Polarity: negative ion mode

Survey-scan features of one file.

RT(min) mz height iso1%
17.46 641.485 8.2e1 54
17.47 952.795 5.9e1 52
17.49 1033.764 7.2e1 83
17.49 134.896 6.6e1 -
17.50 845.607 8.1e1 62
17.50 699.520 7.9e1 -
17.50 1091.844 9.0e1 -
17.50 1090.848 6.1e1 -
17.51 1122.856 8.7e1 -
17.52 805.628 1.0e2 -
17.54 993.785 6.4e1 -
17.55 981.783 1.4e2 -
17.55 1092.840 7.3e1 -
17.55 479.329 7.1e1 -
17.56 465.352 3.5e2 43
17.56 806.619 7.8e1 -
17.56 1089.837 7.5e1 -
17.60 114.938 2.3e2 -
17.61 203.874 1.0e2 -
17.61 466.347 8.6e1 -
17.62 1101.838 7.2e1 -
17.62 963.762 5.9e1 -
17.63 965.797 6.8e2 -
17.63 985.779 6.2e1 -
17.64 669.494 1.0e3 50
17.65 999.798 6.4e1 -
17.66 980.786 3.4e2 -
17.66 909.725 8.7e1 -
17.66 1102.837 6.4e1 -
17.67 966.801 4.7e2 40
17.67 685.517 3.3e2 51
17.67 451.333 1.6e2 -
17.67 1108.872 8.6e1 -
17.68 902.681 8.0e1 -
17.68 1090.835 7.3e1 -
17.68 1103.831 6.6e1 98
17.69 1105.860 7.0e2 -
17.69 886.681 1.6e2 -
17.69 1136.878 6.9e1 -
17.70 967.801 2.0e2 32
17.70 1092.846 9.0e1 -
17.70 1065.738 6.1e1 61
17.71 981.791 1.7e2 34
17.72 529.427 4.9e2 38
17.72 901.669 1.2e2 -
17.72 910.740 6.7e1 -
17.72 1034.764 6.0e1 -
17.72 1119.850 5.5e2 84
17.72 885.677 2.6e2 -
17.72 951.778 1.2e2 -
17.72 1136.862 7.4e1 -
17.73 1106.864 6.3e2 43
17.73 979.781 4.8e2 -
17.73 1133.858 2.7e2 82
17.73 887.673 2.0e2 -
17.74 719.467 1.7e2 53
17.75 697.482 2.2e3 48
17.75 797.408 2.0e2 51
17.75 1091.847 1.0e2 -
17.75 1089.825 8.4e1 -
17.75 813.409 7.3e1 -
17.75 1117.838 6.2e1 -
17.75 452.341 6.2e1 -
17.76 915.664 2.3e2 76
17.76 902.668 7.8e1 -
17.77 613.425 2.1e2 42
17.77 901.682 1.3e2 64
17.77 1048.786 8.2e1 -
17.77 999.808 6.8e1 -
17.77 859.587 5.9e1 -
17.78 952.781 9.2e1 -
17.78 1063.772 6.0e1 -
17.78 1101.837 7.4e1 -
17.78 117.927 6.2e1 -
17.78 1033.777 6.2e1 -
17.81 705.446 1.2e2 -
17.82 192.931 2.7e2 -
17.82 461.789 2.0e2 48
17.82 344.860 1.7e2 -
17.82 845.544 1.4e2 -
17.82 685.637 1.3e2 -
17.82 697.637 1.2e2 -
17.82 422.796 1.1e2 -
17.82 525.717 1.1e2 -
17.82 690.629 9.8e1 -
17.82 663.651 9.6e1 -
17.82 565.712 8.1e1 -
17.83 190.930 8.6e2 -
17.83 146.939 4.2e2 -
17.83 771.591 1.7e2 -
17.83 387.797 1.4e2 -
17.83 651.641 1.2e2 -
17.83 417.802 1.1e2 -
17.83 418.795 1.0e2 -
17.83 336.860 1.0e2 -
17.83 835.530 9.5e1 -
17.83 611.711 2.8e2 -
17.83 537.716 1.9e2 50
17.83 566.715 1.6e2 -
17.83 699.637 1.6e2 -
